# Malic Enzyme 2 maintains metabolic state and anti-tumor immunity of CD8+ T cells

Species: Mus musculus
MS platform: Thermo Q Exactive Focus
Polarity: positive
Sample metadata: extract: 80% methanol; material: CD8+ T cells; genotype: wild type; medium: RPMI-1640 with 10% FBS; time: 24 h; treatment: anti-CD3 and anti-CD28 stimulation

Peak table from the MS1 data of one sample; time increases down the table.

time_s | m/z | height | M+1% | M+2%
650 | 284.972 | 2.1e5 | - | -
650 | 316.001 | 2.1e5 | - | -
650 | 502.974 | 2.0e5 | - | -
650 | 322.990 | 1.9e5 | - | -
650 | 404.993 | 1.9e5 | - | -
650 | 202.969 | 1.9e5 | - | -
650 | 256.965 | 1.9e5 | - | -
650 | 330.969 | 1.8e5 | - | -
650 | 90.977 | 1.8e5 | - | -
650 | 296.957 | 1.8e5 | - | -
650 | 378.960 | 1.6e5 | - | -
650 | 183.011 | 1.6e5 | - | -
650 | 384.977 | 1.2e5 | - | -
651 | 142.035 | 2.1e6 | 6 | 15
651 | 158.165 | 1.4e6 | - | -
651 | 146.165 | 6.1e5 | - | -
651 | 143.995 | 4.6e5 | - | -
651 | 156.150 | 3.8e5 | - | -
651 | 112.978 | 3.4e5 | - | -
651 | 143.036 | 3.2e5 | - | -
651 | 185.021 | 2.3e5 | - | -
651 | 194.022 | 2.0e5 | - | -
651 | 226.988 | 1.7e5 | - | -
651 | 201.026 | 1.7e5 | - | -
651 | 162.005 | 1.6e5 | - | -
651 | 362.929 | 1.3e5 | - | -
652 | 150.058 | 1.1e6 | - | -
652 | 120.102 | 9.3e5 | - | -
653 | 96.957 | 1.2e5 | - | -
653 | 146.118 | 1.2e5 | - | -
654 | 215.100 | 4.3e5 | - | -
654 | 185.960 | 2.3e5 | - | -
654 | 87.092 | 2.3e5 | - | -
655 | 193.118 | 1.8e6 | 6 | -
655 | 169.986 | 1.6e6 | - | -
655 | 150.058 | 1.3e6 | 6 | -
655 | 148.004 | 1.1e6 | - | -
655 | 316.982 | 3.2e5 | - | -
655 | 133.032 | 3.1e5 | - | -
655 | 125.107 | 2.8e5 | - | -
